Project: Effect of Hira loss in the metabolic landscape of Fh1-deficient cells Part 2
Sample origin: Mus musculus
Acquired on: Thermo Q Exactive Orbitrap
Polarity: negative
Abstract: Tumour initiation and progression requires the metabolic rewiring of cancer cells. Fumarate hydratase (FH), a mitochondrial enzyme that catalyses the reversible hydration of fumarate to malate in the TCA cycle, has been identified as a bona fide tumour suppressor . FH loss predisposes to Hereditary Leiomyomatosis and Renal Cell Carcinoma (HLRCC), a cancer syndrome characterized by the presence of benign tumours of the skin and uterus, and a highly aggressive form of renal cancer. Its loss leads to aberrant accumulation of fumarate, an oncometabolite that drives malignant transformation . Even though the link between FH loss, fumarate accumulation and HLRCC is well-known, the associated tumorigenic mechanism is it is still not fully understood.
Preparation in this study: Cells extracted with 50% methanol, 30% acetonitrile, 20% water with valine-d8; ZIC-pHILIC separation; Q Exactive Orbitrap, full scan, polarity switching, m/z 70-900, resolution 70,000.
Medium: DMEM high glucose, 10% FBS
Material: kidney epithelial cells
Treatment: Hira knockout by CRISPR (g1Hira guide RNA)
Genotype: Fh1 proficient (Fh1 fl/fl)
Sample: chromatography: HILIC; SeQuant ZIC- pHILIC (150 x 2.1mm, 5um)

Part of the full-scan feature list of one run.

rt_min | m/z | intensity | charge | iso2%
0.46 | 166.054 | 5.3e6 | - | -
0.67 | 101.061 | 9.2e6 | 1 | -
0.67 | 166.054 | 5.5e6 | - | -
0.86 | 166.054 | 5.6e6 | - | -
1.01 | 166.054 | 5.7e6 | - | -
1.03 | 101.061 | 8.8e6 | - | -
1.03 | 171.139 | 2.0e6 | - | -
1.03 | 87.045 | 1.8e6 | - | -
1.16 | 885.552 | 4.8e6 | 1 | -
1.16 | 788.547 | 3.1e6 | 1 | -
1.16 | 760.515 | 2.9e6 | 1 | 16
1.16 | 887.566 | 2.8e6 | 1 | 18
1.16 | 786.531 | 1.5e6 | 1 | -
1.16 | 835.535 | 1.4e6 | 1 | -
1.16 | 812.547 | 1.4e6 | 1 | 29
1.16 | 834.529 | 1.3e6 | - | -
1.16 | 883.536 | 1.1e6 | 1 | -
1.18 | 473.283 | 5.6e6 | 1 | 5
1.18 | 747.520 | 4.0e6 | 1 | 25
1.18 | 859.536 | 1.8e6 | 1 | -
1.18 | 773.535 | 1.7e6 | 1 | -
1.18 | 745.504 | 1.5e6 | - | -
1.18 | 766.539 | 1.2e6 | 1 | -
1.18 | 771.520 | 1.2e6 | 1 | -
1.18 | 861.551 | 1.2e6 | 1 | -
1.20 | 746.513 | 1.7e6 | - | -
1.20 | 750.547 | 1.2e6 | - | -
1.22 | 655.423 | 3.6e6 | 1 | 12
1.22 | 722.515 | 1.4e6 | 1 | -
1.22 | 806.593 | 1.3e6 | - | -
1.24 | 820.573 | 7.6e6 | 1 | 14
1.24 | 816.541 | 1.3e6 | 1 | -
1.24 | 724.530 | 1.1e6 | 1 | -
1.26 | 792.541 | 9.1e6 | 1 | 17
1.26 | 818.557 | 6.3e6 | 1 | -
1.26 | 846.588 | 3.6e6 | 1 | -
1.26 | 764.512 | 1.7e6 | 1 | -
1.26 | 844.573 | 1.6e6 | 1 | -
1.26 | 778.562 | 1.3e6 | 1 | 17
1.26 | 842.557 | 1.2e6 | 1 | -
1.29 | 283.264 | 6.6e6 | 1 | 2
1.29 | 790.525 | 2.9e6 | 1 | -
1.29 | 335.190 | 1.2e6 | 1 | -
1.29 | 804.578 | 1.1e6 | 1 | -
1.29 | 353.201 | 9.9e5 | 1 | -
1.31 | 265.148 | 1.4e7 | 1 | 4
1.31 | 307.159 | 4.2e6 | 1 | 5
1.31 | 281.249 | 3.2e6 | 1 | -
1.31 | 309.174 | 2.3e6 | 1 | 106
1.31 | 323.190 | 2.1e6 | 1 | 80
1.31 | 763.562 | 1.9e6 | 1 | 13
1.31 | 297.153 | 1.1e6 | 1 | -
1.33 | 255.233 | 1.1e7 | 1 | 1
1.33 | 388.156 | 3.5e6 | 1 | -
1.33 | 253.218 | 2.0e6 | 1 | -
1.33 | 227.202 | 1.7e6 | 1 | -
1.33 | 269.132 | 9.9e5 | 1 | -
1.35 | 293.176 | 8.5e6 | 1 | 2
1.35 | 277.181 | 3.9e6 | 1 | -
1.37 | 315.291 | 1.0e6 | 1 | -
1.39 | 395.244 | 4.8e7 | 1 | 3
1.39 | 393.229 | 1.4e6 | 1 | 24
1.41 | 171.139 | 2.2e6 | - | -
1.41 | 431.221 | 1.3e6 | 1 | 32
1.45 | 205.160 | 2.0e6 | 1 | -
1.45 | 458.240 | 1.2e6 | 1 | -
1.47 | 339.182 | 2.7e6 | 1 | -
1.47 | 556.326 | 1.3e6 | 1 | -
1.49 | 165.041 | 1.5e6 | - | -
1.49 | 391.286 | 1.2e6 | 1 | -
1.49 | 242.176 | 1.1e6 | - | -
1.54 | 341.281 | 1.1e6 | 1 | -
1.56 | 129.056 | 1.3e7 | - | -
1.56 | 237.125 | 7.9e6 | 1 | -
1.56 | 202.109 | 2.4e6 | - | -
1.56 | 174.059 | 1.8e6 | - | -
1.58 | 139.093 | 6.0e6 | 1 | -
1.58 | 579.334 | 1.9e6 | - | -
1.58 | 128.035 | 1.1e6 | - | -
1.60 | 183.082 | 2.4e8 | 1 | 1
1.60 | 182.076 | 9.3e6 | - | -
1.60 | 367.172 | 3.9e6 | 1 | -
1.60 | 178.051 | 1.4e6 | - | -
1.62 | 121.030 | 1.2e6 | - | -
1.64 | 171.139 | 2.0e6 | - | -
1.64 | 87.045 | 1.8e6 | - | -
1.66 | 402.193 | 2.1e6 | 1 | -
1.68 | 218.103 | 1.7e7 | 1 | 1
1.68 | 166.054 | 6.5e6 | - | -
1.70 | 437.214 | 1.3e6 | 1 | 6
1.73 | 353.049 | 1.9e6 | 1 | 2
1.77 | 166.054 | 6.8e6 | - | -
1.77 | 121.030 | 1.3e6 | - | -
1.79 | 128.035 | 1.1e6 | - | -
1.83 | 169.098 | 1.9e6 | 1 | -
1.85 | 343.073 | 2.1e6 | 1 | 2
1.87 | 75.009 | 1.9e6 | - | -
1.92 | 128.035 | 1.1e6 | - | -
1.98 | 75.009 | 4.1e7 | 1 | 1
2.00 | 93.035 | 2.3e6 | - | -
2.04 | 129.092 | 1.5e6 | - | -
2.06 | 75.009 | 6.9e7 | - | -
2.08 | 87.045 | 1.7e6 | - | -
2.17 | 115.077 | 4.1e6 | - | -
2.21 | 93.035 | 2.5e6 | - | -
2.25 | 75.009 | 8.4e7 | 1 | -
2.25 | 91.022 | 3.7e6 | - | -
2.25 | 129.092 | 1.5e6 | - | -
2.33 | 101.061 | 9.7e6 | - | -
2.33 | 76.012 | 1.9e6 | - | -
2.35 | 75.009 | 7.1e7 | 1 | -
2.35 | 129.092 | 1.7e6 | - | -
2.35 | 128.035 | 1.1e6 | - | -
2.42 | 143.108 | 3.5e6 | - | -
2.42 | 171.139 | 2.3e6 | - | -
2.42 | 87.045 | 1.8e6 | - | -
2.44 | 157.123 | 3.6e6 | - | -
2.46 | 129.092 | 1.5e6 | - | -
2.46 | 128.035 | 1.2e6 | - | -
2.46 | 94.981 | 1.0e6 | - | -
2.48 | 91.022 | 3.5e6 | - | -
2.52 | 129.056 | 1.9e6 | 1 | -
2.52 | 293.176 | 9.8e5 | 1 | -
2.54 | 820.573 | 1.6e6 | 1 | 16
2.54 | 239.140 | 1.3e6 | 1 | -
2.56 | 792.541 | 1.5e6 | 1 | 21
2.61 | 166.054 | 9.7e6 | 1 | 5
2.63 | 237.125 | 2.0e7 | 1 | 1
2.63 | 556.326 | 1.5e6 | 1 | 7
2.65 | 115.040 | 3.5e6 | - | -
2.65 | 599.321 | 1.7e6 | 1 | -
2.65 | 597.305 | 1.5e6 | - | -
2.65 | 621.305 | 1.4e6 | 1 | 13
2.65 | 404.189 | 1.3e6 | - | -
2.65 | 171.066 | 1.1e6 | - | -
2.67 | 183.082 | 6.1e8 | 1 | 1
2.67 | 353.049 | 5.1e7 | 1 | -
2.67 | 182.076 | 2.4e7 | - | -
2.67 | 139.093 | 1.5e7 | 1 | -
2.67 | 367.172 | 1.0e7 | 1 | -
2.67 | 134.047 | 9.3e6 | - | -
2.67 | 121.030 | 5.9e6 | 1 | -
2.67 | 115.077 | 4.2e6 | - | -
2.67 | 87.045 | 3.0e6 | 1 | -
2.67 | 178.051 | 2.9e6 | - | -
2.67 | 184.079 | 2.0e6 | - | -
2.67 | 100.023 | 2.0e6 | - | -
2.67 | 176.039 | 1.7e6 | - | -
2.67 | 85.030 | 1.5e6 | - | -
2.67 | 160.044 | 1.4e6 | - | -
2.67 | 144.012 | 1.4e6 | - | -
2.67 | 121.041 | 1.2e6 | - | -
2.67 | 448.365 | 1.1e6 | - | -
2.67 | 117.056 | 1.1e6 | - | -
2.69 | 194.049 | 3.9e6 | - | -
2.69 | 134.047 | 3.4e6 | - | -
2.71 | 133.992 | 1.6e6 | - | -
2.73 | 168.067 | 5.9e6 | 1 | -
2.73 | 352.157 | 1.6e6 | 1 | -
2.75 | 171.139 | 2.1e6 | - | -
2.75 | 129.092 | 1.4e6 | - | -
2.86 | 87.009 | 2.0e6 | - | -
2.94 | 101.061 | 9.0e6 | - | -
2.94 | 91.022 | 3.5e6 | - | -
2.96 | 87.009 | 8.2e6 | 1 | 1
2.96 | 129.092 | 1.5e6 | - | -
3.00 | 218.103 | 2.8e7 | 1 | 1
3.00 | 437.215 | 5.9e6 | 1 | 3
3.05 | 93.035 | 2.3e6 | - | -
3.09 | 89.025 | 2.3e6 | - | -
3.11 | 130.051 | 1.3e6 | 1 | -
3.15 | 91.022 | 3.4e6 | - | -
3.24 | 89.025 | 5.3e6 | - | -
3.26 | 190.072 | 1.5e6 | 1 | -
3.28 | 166.054 | 6.3e6 | - | -
3.28 | 166.018 | 2.2e6 | 1 | 5
3.30 | 134.047 | 1.5e6 | 1 | -
3.32 | 89.025 | 8.8e6 | - | -
3.32 | 208.119 | 2.3e6 | 1 | -
3.43 | 160.062 | 2.7e6 | 1 | 1
3.45 | 166.054 | 6.5e6 | - | -
3.45 | 93.035 | 2.2e6 | - | -
3.47 | 89.025 | 3.7e7 | 1 | 9
3.47 | 112.052 | 1.6e6 | 1 | -
3.49 | 129.092 | 1.5e6 | - | -
3.51 | 181.051 | 1.4e6 | 1 | -
3.57 | 187.042 | 1.8e6 | 1 | -
3.60 | 89.025 | 7.7e7 | 1 | 5
3.66 | 164.072 | 6.5e7 | 1 | -
3.66 | 101.061 | 9.1e6 | - | -
3.66 | 147.045 | 1.3e6 | 1 | -
3.66 | 170.997 | 1.2e6 | - | -
3.66 | 404.189 | 1.0e6 | 1 | 3
3.68 | 343.073 | 8.2e6 | 1 | 3
3.70 | 169.098 | 2.0e6 | 1 | -
3.74 | 171.139 | 2.3e6 | - | -
3.79 | 89.025 | 1.5e7 | - | -
3.79 | 135.066 | 1.8e6 | 1 | -
3.85 | 91.040 | 9.7e5 | 1 | -
3.89 | 101.061 | 9.0e6 | - | -
